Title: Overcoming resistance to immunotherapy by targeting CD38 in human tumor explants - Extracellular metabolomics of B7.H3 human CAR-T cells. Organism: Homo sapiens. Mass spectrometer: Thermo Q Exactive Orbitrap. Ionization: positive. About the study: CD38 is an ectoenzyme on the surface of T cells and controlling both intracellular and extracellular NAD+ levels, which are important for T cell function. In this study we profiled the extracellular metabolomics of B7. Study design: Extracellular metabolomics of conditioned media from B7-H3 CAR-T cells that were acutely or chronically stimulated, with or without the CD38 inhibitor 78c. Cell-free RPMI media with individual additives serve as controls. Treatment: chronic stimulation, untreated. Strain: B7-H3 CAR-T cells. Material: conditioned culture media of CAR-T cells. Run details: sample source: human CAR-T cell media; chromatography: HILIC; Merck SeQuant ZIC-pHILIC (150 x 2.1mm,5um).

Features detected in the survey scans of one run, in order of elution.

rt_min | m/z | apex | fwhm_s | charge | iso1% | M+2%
6.51 | 113.048 | 5.3e5 | 9 | - | - | -
6.51 | 301.120 | 5.1e5 | 15 | - | - | -
6.51 | 274.094 | 3.9e5 | 10 | - | - | -
6.51 | 130.061 | 3.4e5 | 14 | - | - | -
6.53 | 186.076 | 1.1e6 | 22 | - | - | -
6.53 | 253.109 | 1.1e6 | 11 | 1 | 22 | -
6.53 | 275.091 | 1.0e6 | 8 | - | - | -
6.53 | 199.064 | 4.6e5 | 14 | - | - | -
6.53 | 237.113 | 4.6e5 | 14 | - | - | -
6.53 | 379.065 | 3.6e5 | 8 | - | - | -
6.55 | 167.082 | 1.9e6 | 24 | 1 | 11 | -
6.55 | 221.113 | 1.0e6 | 17 | - | - | -
6.55 | 187.072 | 7.4e5 | 40 | - | - | -
6.57 | 309.127 | 1.3e6 | 6 | - | - | -
6.57 | 232.082 | 1.1e6 | 21 | 1 | 14 | -
6.57 | 230.102 | 9.5e5 | 18 | - | - | -
6.57 | 113.048 | 5.3e5 | 5 | - | - | -
6.57 | 229.099 | 4.0e5 | 17 | - | - | -
6.57 | 263.124 | 3.6e5 | 22 | - | - | -
6.59 | 141.066 | 3.5e6 | 8 | - | - | -
6.59 | 159.077 | 2.4e6 | 14 | 1 | 9 | -
6.59 | 204.087 | 1.7e6 | 35 | - | - | -
6.59 | 307.076 | 6.4e5 | 16 | - | - | -
6.59 | 112.047 | 3.7e5 | 14 | - | - | -
6.59 | 334.178 | 3.6e5 | 14 | - | - | -
6.61 | 90.055 | 2.4e6 | 29 | - | - | -
6.61 | 245.090 | 4.1e5 | 14 | - | - | -
6.63 | 83.060 | 3.2e6 | 99 | - | - | -
6.65 | 189.087 | 5.9e5 | 32 | - | - | -
6.65 | 348.067 | 5.1e5 | 15 | - | - | -
6.65 | 224.113 | 4.2e5 | 18 | - | - | -
6.67 | 114.091 | 1.7e6 | 50 | - | - | -
6.67 | 166.108 | 1.2e6 | 14 | - | - | -
6.67 | 269.124 | 9.3e5 | 25 | - | - | -
6.67 | 302.152 | 6.2e5 | 15 | - | - | -
6.67 | 158.129 | 3.4e5 | 13 | - | - | -
6.69 | 239.139 | 2.3e6 | 45 | 1 | 14 | -
6.69 | 309.127 | 2.0e6 | 5 | 1 | 20 | -
6.69 | 228.196 | 1.1e6 | 46 | - | - | -
6.69 | 160.097 | 9.7e5 | 18 | - | - | -
6.69 | 214.091 | 9.7e5 | 57 | - | - | -
6.69 | 178.108 | 5.5e5 | 16 | - | - | -
6.69 | 205.132 | 4.3e5 | 13 | - | - | -
6.69 | 171.149 | 4.1e5 | 59 | - | - | -
6.71 | 210.160 | 1.2e6 | 15 | 1 | 12 | -
6.71 | 172.116 | 6.0e5 | 65 | - | - | -
6.71 | 168.139 | 4.7e5 | 53 | - | - | -
6.71 | 137.071 | 3.8e5 | 45 | - | - | -
6.73 | 186.160 | 1.2e6 | 43 | 1 | 13 | -
6.73 | 234.077 | 1.2e6 | 40 | - | - | -
6.73 | 149.024 | 8.6e5 | 67 | - | - | -
6.73 | 222.097 | 8.0e5 | 33 | - | - | -
6.73 | 177.087 | 7.0e5 | 12 | - | - | -
6.73 | 263.076 | 7.0e5 | 50 | - | - | -
6.73 | 286.105 | 4.6e5 | 13 | - | - | -
6.73 | 193.134 | 3.4e5 | 61 | - | - | -
6.74 | 119.082 | 7.8e5 | 30 | - | - | -
6.74 | 199.072 | 7.1e5 | 24 | - | - | -
6.74 | 154.086 | 5.9e5 | 22 | - | - | -
6.74 | 261.121 | 5.2e5 | 29 | - | - | -
6.74 | 142.050 | 5.0e5 | 66 | - | - | -
6.74 | 126.055 | 4.8e5 | 60 | - | - | -
6.74 | 236.055 | 4.6e5 | 23 | - | - | -
6.74 | 145.072 | 4.3e5 | 14 | - | - | -
6.76 | 174.039 | 1.7e6 | 15 | 1 | 8 | -
6.76 | 144.982 | 9.8e5 | 43 | - | - | -
6.76 | 194.118 | 6.9e5 | 67 | 1 | 22 | -
6.78 | 134.081 | 1.0e6 | 19 | - | - | -
6.78 | 205.104 | 7.6e5 | 12 | - | - | -
6.78 | 314.107 | 5.9e5 | 30 | - | - | -
6.78 | 222.088 | 4.3e5 | 28 | - | - | -
6.80 | 237.087 | 1.0e6 | 22 | 1 | 15 | -
6.80 | 276.090 | 7.8e5 | 21 | 1 | 20 | -
6.80 | 146.045 | 7.6e5 | 14 | - | - | -
6.80 | 295.104 | 5.0e5 | 30 | - | - | -
6.80 | 200.053 | 4.7e5 | 12 | - | - | -
6.80 | 243.060 | 4.6e5 | 15 | - | - | -
6.80 | 109.101 | 4.5e5 | 45 | - | - | -
6.80 | 132.066 | 3.6e5 | 45 | - | - | -
6.80 | 190.013 | 3.4e5 | 15 | - | - | -
6.82 | 158.154 | 1.8e6 | 25 | 1 | 10 | -
6.82 | 313.115 | 1.6e6 | 31 | - | - | -
6.88 | 172.133 | 2.1e6 | 58 | - | - | -
6.88 | 267.059 | 5.5e5 | 16 | - | - | -
6.88 | 199.058 | 4.5e5 | 23 | - | - | -
6.88 | 188.056 | 4.4e5 | 14 | - | - | -
6.90 | 158.081 | 3.1e6 | 24 | 1 | 8 | -
6.90 | 74.024 | 1.5e6 | 15 | - | - | -
6.90 | 203.139 | 1.2e6 | 17 | - | - | -
6.90 | 202.119 | 1.1e6 | 23 | 1 | 11 | -
6.90 | 261.108 | 9.9e5 | 32 | - | - | -
6.90 | 166.098 | 6.2e5 | 31 | - | - | -
6.90 | 245.077 | 6.2e5 | 34 | - | - | -
6.90 | 267.145 | 6.1e5 | 15 | - | - | -
6.90 | 155.107 | 4.0e5 | 39 | - | - | -
6.92 | 146.981 | 4.3e5 | 35 | - | - | -
6.96 | 137.046 | 1.2e6 | 9 | - | - | -
6.96 | 162.113 | 1.0e6 | 15 | - | - | -
6.96 | 173.092 | 6.9e5 | 22 | - | - | -
6.96 | 204.123 | 5.9e5 | 6 | - | - | -
